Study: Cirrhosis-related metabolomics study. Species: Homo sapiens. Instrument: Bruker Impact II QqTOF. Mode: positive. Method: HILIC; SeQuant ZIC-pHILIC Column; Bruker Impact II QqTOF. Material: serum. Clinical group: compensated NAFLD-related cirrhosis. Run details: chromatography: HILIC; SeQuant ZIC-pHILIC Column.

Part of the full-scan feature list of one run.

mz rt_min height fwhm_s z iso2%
166.098 0.12 7.1e2 5 - -
211.170 0.15 5.7e2 16 - -
388.254 0.15 5.1e2 12 - -
163.076 0.18 3.6e2 7 - -
240.054 0.20 6.0e2 5 - -
167.106 0.20 5.0e2 10 - -
269.247 0.23 7.5e2 4 - -
123.082 0.23 4.5e2 10 - -
166.099 0.25 7.5e2 44 - -
251.187 0.25 6.3e2 9 - -
329.208 0.25 6.1e2 7 - -
141.114 0.26 8.4e2 64 - -
682.490 0.26 7.0e2 21 - -
368.067 0.26 6.5e2 2 - -
364.048 0.26 5.1e2 5 - -
213.149 0.29 4.9e2 7 - -
128.082 0.34 6.7e2 22 - -
311.296 0.34 5.4e2 24 - -
348.311 0.35 6.1e2 18 - -
117.092 0.35 5.2e2 7 - -
210.088 0.36 6.4e2 36 - -
101.060 0.38 8.0e2 16 - -
561.313 0.38 5.2e2 10 - -
152.083 0.42 7.3e2 20 - -
345.208 0.42 6.5e2 41 - -
696.937 0.42 4.2e2 7 - -
403.093 0.45 8.0e2 40 - -
144.103 0.45 7.0e2 17 - -
723.945 0.45 4.6e2 14 - -
432.280 0.45 3.8e2 8 - -
89.060 0.46 7.5e2 21 - -
102.129 0.46 6.3e2 9 - -
168.071 0.46 5.6e2 15 - -
127.077 0.46 4.7e2 6 - -
241.217 0.47 6.3e2 24 - -
269.212 0.47 5.3e2 13 - -
171.140 0.47 5.0e2 22 - -
146.081 0.47 4.7e2 8 - -
123.082 0.47 4.7e2 9 - -
371.318 0.47 3.8e2 8 - -
376.344 0.49 6.9e2 10 - -
297.243 0.49 6.5e2 34 - -
339.347 0.49 9.4e2 16 - -
419.316 0.51 6.4e2 30 - -
227.201 0.51 5.2e2 14 - -
391.285 0.52 6.7e2 13 - -
269.250 0.52 5.0e2 13 - -
115.071 0.56 6.8e2 24 - -
136.063 0.58 7.1e2 26 - -
147.115 0.58 4.3e2 7 - -
340.036 0.58 6.5e2 22 - -
109.076 0.58 6.0e2 9 - -
269.248 0.61 7.0e2 14 - -
364.048 0.61 6.5e2 7 - -
344.229 0.62 6.8e2 12 - -
433.242 0.63 9.1e2 33 - -
376.344 0.63 7.3e2 35 - -
348.312 0.63 5.2e2 13 - -
311.295 0.68 6.0e2 12 - -
199.170 0.68 5.5e2 15 - -
251.185 0.68 4.7e2 10 - -
126.067 0.70 5.2e2 6 - -
388.254 0.71 6.3e2 13 - -
297.278 0.71 6.1e2 18 - -
117.092 0.71 5.6e2 11 - -
314.147 0.74 5.7e2 18 - -
155.109 0.74 5.1e2 12 - -
123.082 0.75 6.8e2 12 - -
147.115 0.75 5.5e2 10 - -
229.199 0.78 6.0e2 6 - -
144.103 0.78 7.6e2 61 - -
420.333 0.78 7.2e2 10 - -
89.071 0.78 4.6e2 8 - -
339.344 0.81 7.6e2 10 - -
172.134 0.81 4.1e2 3 - -
283.263 0.81 5.9e2 7 - -
109.077 0.81 5.3e2 11 - -
128.072 0.82 6.9e2 36 - -
297.279 0.82 6.3e2 3 - -
128.082 0.83 4.9e2 10 - -
561.313 0.85 6.3e2 7 - -
309.225 0.85 5.1e2 10 - -
168.072 0.87 5.7e2 32 - -
239.149 0.88 7.2e2 66 - -
200.166 0.89 5.1e2 16 - -
115.070 0.92 5.9e2 9 - -
73.065 0.93 6.6e2 52 - -
211.170 0.93 5.8e2 28 - -
227.201 0.93 4.8e2 21 - -
420.335 0.94 5.8e2 10 - -
115.087 0.97 5.6e2 19 - -
153.067 0.97 5.5e2 13 - -
297.244 0.97 4.8e2 8 - -
119.088 0.98 6.6e2 40 - -
621.395 0.98 6.5e2 30 - -
403.092 0.98 5.9e2 19 - -
371.315 0.98 5.2e2 9 - -
348.313 1.00 6.7e2 8 - -
391.285 1.01 5.9e2 17 - -
246.206 1.03 7.1e2 45 - -
664.454 1.03 5.2e2 8 - -
117.092 1.03 4.1e2 7 - -
110.060 1.03 3.9e2 8 - -
210.087 1.04 6.4e2 18 - -
240.054 1.04 5.9e2 35 - -
251.989 1.04 4.3e2 16 - -
311.201 1.05 1.7e3 36 - -
347.197 1.05 9.4e2 60 - -
136.063 1.05 7.2e2 30 - -
251.186 1.05 5.5e2 18 - -
102.128 1.05 4.6e2 23 - -
345.204 1.08 5.6e2 8 - -
433.245 1.09 6.3e2 6 - -
166.098 1.11 5.9e2 10 - -
269.247 1.11 5.8e2 11 - -
199.170 1.11 5.3e2 24 - -
681.485 1.14 1.3e3 32 - -
628.379 1.14 8.3e2 40 - -
89.060 1.14 6.5e2 42 - -
171.139 1.14 5.3e2 18 - -
115.072 1.15 6.9e2 18 - -
147.114 1.15 5.9e2 25 - -
725.280 1.18 2.5e3 8 - -
420.331 1.18 6.2e2 29 - -
433.239 1.18 5.7e2 16 - -
391.285 1.18 5.6e2 5 - -
185.154 1.18 5.1e2 24 - -
152.082 1.18 4.5e2 17 - -
440.270 1.19 1.5e3 11 - -
588.358 1.19 1.2e3 6 - -
535.333 1.19 8.8e2 10 - -
592.382 1.19 8.1e2 8 - -
369.352 1.24 2.6e3 13 - -
463.289 1.24 9.5e2 12 - -
330.211 1.28 2.1e3 9 - -
344.227 1.28 2.0e3 12 - -
481.299 1.28 9.1e2 9 - -
504.317 1.28 7.6e2 12 - -
331.265 1.33 1.9e3 9 - -
271.205 1.36 2.4e3 12 - -
288.233 1.36 2.1e3 12 - -
388.216 1.36 1.5e3 12 - -
513.288 1.36 1.0e3 12 - -
756.383 1.39 2.5e3 9 - -
290.248 1.39 1.1e3 12 - -
388.254 1.39 5.4e2 36 - -
665.317 1.44 8.4e2 11 - -
482.268 1.49 2.1e3 12 - -
421.273 1.49 1.7e3 22 - -
460.282 1.49 1.2e3 16 - -
484.282 1.49 1.2e3 11 - -
218.049 1.54 2.6e3 12 - -
422.303 1.54 1.0e3 14 - -
681.489 1.54 5.2e2 19 - -
593.260 1.58 1.1e3 12 - -
462.253 1.58 7.9e2 12 - -
78.067 1.63 5.2e2 15 - -
940.720 1.73 2.0e3 9 2 -
821.169 1.73 1.3e3 9 - -
841.202 1.73 7.2e2 9 - -
736.180 1.73 6.6e2 9 - -
543.723 1.93 2.6e3 12 - -
592.420 1.98 2.7e3 17 3 -
521.419 1.98 2.7e3 14 - -
612.101 1.98 2.2e3 12 - -
809.565 2.03 2.7e3 38 - -
539.432 2.03 2.6e3 17 - -
435.312 2.03 2.5e3 12 - -
675.140 2.03 2.5e3 12 - -
689.817 2.08 2.7e3 23 3 -
725.508 2.13 2.7e3 41 - -
279.232 2.13 2.4e3 23 - -
845.586 2.13 2.3e3 18 - -
811.562 2.18 2.5e3 18 - -
768.202 2.18 2.5e3 21 3 -
798.558 2.18 2.3e3 53 2 -
772.872 2.18 2.3e3 21 - -
763.859 2.18 2.3e3 18 - -
537.370 2.23 2.7e3 12 - -
797.550 2.23 2.5e3 30 - -
686.141 2.23 2.3e3 18 3 -
787.879 2.23 2.2e3 21 - -
748.029 2.23 2.2e3 53 - -
739.840 2.23 2.1e3 15 - -
241.144 2.28 2.3e3 12 - -
783.207 2.28 2.2e3 12 3 -
788.056 2.28 2.1e3 42 2 -
752.027 2.28 2.0e3 33 - -
813.822 2.28 1.8e3 75 - -
737.014 2.28 1.8e3 27 - -
663.455 2.32 2.7e3 15 - -
548.363 2.32 2.5e3 18 - -
781.049 2.32 2.4e3 24 - -
777.297 2.32 2.1e3 39 - -
769.791 2.32 1.8e3 36 2 -
117.091 2.37 2.6e3 18 - -
317.211 2.37 2.6e3 18 - -
479.319 2.37 2.4e3 21 - -
730.013 2.37 2.4e3 33 - -
766.290 2.37 2.3e3 36 2 -
759.284 2.37 2.3e3 48 - -
802.812 2.37 2.1e3 33 - -
803.064 2.37 1.9e3 72 - -
791.806 2.37 1.9e3 30 - -
109.102 2.37 1.9e3 15 - -
799.312 2.37 1.9e3 57 - -
810.321 2.37 1.9e3 51 - -
700.987 2.37 1.9e3 30 - -
824.828 2.37 1.7e3 66 - -
704.743 2.37 1.7e3 42 - -
820.829 2.37 1.5e3 27 - -
726.261 2.37 1.5e3 30 - -
209.118 2.42 2.3e3 18 - -
183.102 2.42 2.2e3 15 - -
672.472 2.42 2.2e3 75 - -
762.788 2.42 2.1e3 39 2 -
737.269 2.42 2.1e3 39 2 -
784.800 2.42 2.0e3 54 - -
788.303 2.42 1.9e3 30 - -
806.816 2.42 1.7e3 54 - -
774.293 2.42 1.6e3 60 - -
744.276 2.42 1.5e3 27 - -
490.322 2.47 1.9e3 12 - -
817.326 2.47 1.8e3 48 - -
730.261 2.47 1.8e3 48 - -
839.340 2.47 1.6e3 87 - -
739.123 2.47 1.5e3 131 - -
511.329 2.53 2.2e3 24 - -
265.165 2.53 2.2e3 12 - -
533.341 2.53 1.9e3 18 - -
704.298 2.53 1.6e3 99 - -
828.332 2.53 1.3e3 45 - -
270.192 2.58 2.4e3 12 - -
213.113 2.58 2.1e3 15 - -
692.487 2.58 1.8e3 116 - -
850.347 2.58 1.8e3 86 - -
666.470 2.58 1.5e3 45 - -
577.368 2.58 1.4e3 15 - -
415.258 2.63 2.6e3 15 - -
471.177 2.63 2.5e3 42 - -
773.547 2.63 1.9e3 30 - -
876.561 2.63 1.7e3 33 - -
817.825 2.63 1.5e3 90 - -
295.176 2.68 2.4e3 12 - -
422.240 2.68 2.3e3 15 - -
712.502 2.68 1.9e3 15 - -
405.212 2.68 1.6e3 15 - -
213.150 2.68 1.5e3 24 - -
198.150 2.68 1.5e3 12 - -
828.829 2.68 1.2e3 48 - -
342.212 2.73 2.1e3 18 - -
139.112 2.73 1.8e3 15 - -
343.217 2.73 1.6e3 12 - -
843.092 2.73 1.3e3 60 - -
361.224 2.78 2.3e3 15 - -
243.123 2.78 2.2e3 36 - -
654.423 2.78 2.2e3 21 - -
281.161 2.78 1.9e3 21 - -
143.071 2.78 1.8e3 12 - -
868.611 2.78 1.2e3 12 - -
875.863 2.78 1.2e3 30 - -
738.016 2.78 1.1e3 21 - -
319.129 2.83 2.6e3 21 - -
223.098 2.83 2.0e3 18 - -
203.128 2.83 1.8e3 15 - -
199.134 2.83 1.8e3 12 - -
309.090 2.83 1.4e3 24 - -
123.081 2.83 1.4e3 24 - -
683.689 2.83 1.4e3 36 - -
675.277 2.83 1.3e3 57 - -
846.847 2.83 1.2e3 27 - -
814.320 2.83 1.2e3 66 - -
780.799 2.83 1.1e3 18 - -
827.572 2.83 1.1e3 27 - -
647.238 2.83 1.1e3 27 - -
879.366 2.83 1.0e3 27 - -
169.087 2.88 2.5e3 36 - -
167.107 2.88 2.0e3 27 - -
151.076 2.88 2.0e3 21 - -
649.253 2.88 1.7e3 95 - -
155.071 2.88 1.3e3 15 - -
253.145 2.88 1.3e3 18 - -
695.294 2.88 1.2e3 66 - -
868.363 2.88 1.1e3 51 - -
788.046 2.88 1.1e3 21 - -
610.135 2.88 9.0e2 24 - -
353.233 2.93 2.6e3 24 - -
781.298 2.93 1.8e3 57 - -
608.133 2.93 1.7e3 39 - -
131.119 2.93 1.6e3 95 - -
105.092 2.93 1.6e3 18 - -
842.847 2.93 1.5e3 36 2 -
337.238 2.93 1.3e3 36 - -
177.113 2.98 2.3e3 18 - -
158.119 2.98 1.7e3 36 - -
713.308 2.98 1.5e3 51 - -
683.884 2.98 1.5e3 69 - -
730.315 2.98 1.5e3 77 - -
695.693 2.98 1.4e3 66 - -
687.283 2.98 1.4e3 33 - -
774.042 2.98 1.3e3 41 - -
759.345 2.98 1.3e3 30 - -
712.706 2.98 1.2e3 54 - -
654.458 2.98 1.2e3 30 - -
741.925 2.98 1.2e3 48 - -
785.299 2.98 1.1e3 30 - -
774.341 2.98 1.1e3 30 - -
759.779 2.98 1.1e3 36 - -
854.098 2.98 1.1e3 68 - -
201.160 3.03 1.7e3 12 - -
721.710 3.03 1.6e3 83 - -
225.113 3.03 1.6e3 24 - -
681.279 3.03 1.6e3 83 - -
718.707 3.03 1.4e3 89 - -
754.127 3.03 1.4e3 33 - -
698.294 3.03 1.3e3 30 - -
794.557 3.03 1.3e3 24 - -
788.797 3.03 1.2e3 36 - -
777.754 3.03 1.1e3 30 - -
257.139 3.03 9.4e2 15 - -
333.206 3.08 1.9e3 51 - -
410.328 3.08 1.8e3 24 - -
745.323 3.08 1.5e3 66 - -
295.111 3.08 1.3e3 24 - -
341.182 3.08 1.3e3 24 - -
799.807 3.08 1.2e3 45 - -
738.924 3.08 1.1e3 42 - -
825.573 3.08 1.1e3 33 - -
672.273 3.08 1.1e3 30 - -
144.103 3.13 2.4e3 15 - -
846.839 3.13 1.6e3 68 - -
417.243 3.13 1.2e3 30 - -
745.731 3.13 9.4e2 21 - -
192.106 3.17 2.1e3 12 - -
724.509 3.17 1.9e3 104 - -
759.733 3.17 1.8e3 48 - -
299.140 3.17 1.8e3 18 - -
422.240 3.17 1.0e3 24 - -
586.271 3.17 8.9e2 21 - -
347.163 3.22 2.7e3 21 - -
231.123 3.22 2.7e3 18 - -
718.504 3.22 1.7e3 78 - -
213.113 3.22 1.6e3 14 - -
132.102 3.22 1.6e3 98 - -
712.902 3.22 1.6e3 75 - -
725.111 3.22 1.3e3 24 3 -
297.155 3.22 1.3e3 33 - -
173.118 3.22 1.3e3 15 - -
731.009 3.22 1.3e3 21 - -
975.551 3.22 1.1e3 21 - -
821.823 3.22 7.7e2 33 - -
835.580 3.27 1.6e3 42 - -
744.730 3.27 1.1e3 36 - -
840.086 3.27 8.7e2 30 - -
707.300 3.32 1.6e3 87 - -
797.767 3.32 1.5e3 18 - -
716.303 3.32 1.4e3 89 - -
663.468 3.32 1.4e3 53 - -
883.370 3.32 1.1e3 33 - -
738.016 3.32 9.6e2 21 - -
824.370 3.32 9.4e2 27 - -
701.097 3.32 8.8e2 21 - -
897.381 3.37 1.3e3 42 1 -
686.885 3.37 1.2e3 78 - -
875.870 3.37 9.9e2 27 - -
817.784 3.37 8.0e2 27 - -
776.949 3.42 1.3e3 65 - -
858.602 3.42 1.2e3 12 - -
708.996 3.42 1.0e3 33 - -
689.983 3.42 8.6e2 27 - -
79.021 3.47 2.3e3 12 - -
517.267 3.47 1.8e3 15 - -
648.283 3.47 1.3e3 24 - -
879.861 3.47 1.1e3 63 - -
868.855 3.47 1.1e3 33 - -
771.420 3.47 7.7e2 18 - -
347.161 3.52 2.6e3 33 - -
769.405 3.52 2.3e3 48 1 -
707.695 3.52 1.1e3 36 - -
883.118 3.52 1.1e3 50 - -
897.878 3.52 1.1e3 48 - -
926.647 3.52 1.0e3 33 - -
796.055 3.52 1.0e3 36 - -
850.845 3.52 9.7e2 60 - -
722.108 3.57 1.6e3 83 - -
692.688 3.57 1.5e3 50 - -
712.500 3.57 1.1e3 56 - -
733.121 3.57 9.9e2 15 - -
583.757 3.62 1.7e3 45 - -
125.072 3.62 1.5e3 80 - -
806.966 3.62 1.2e3 51 - -
905.613 3.62 1.1e3 15 - -
774.746 3.67 2.1e3 44 - -
747.928 3.67 1.7e3 128 - -
122.097 3.67 1.7e3 74 - -
191.165 3.67 1.5e3 102 - -
728.116 3.67 1.4e3 18 - -
251.150 3.67 1.4e3 15 - -
701.695 3.67 1.3e3 71 - -
823.777 3.67 1.2e3 57 - -
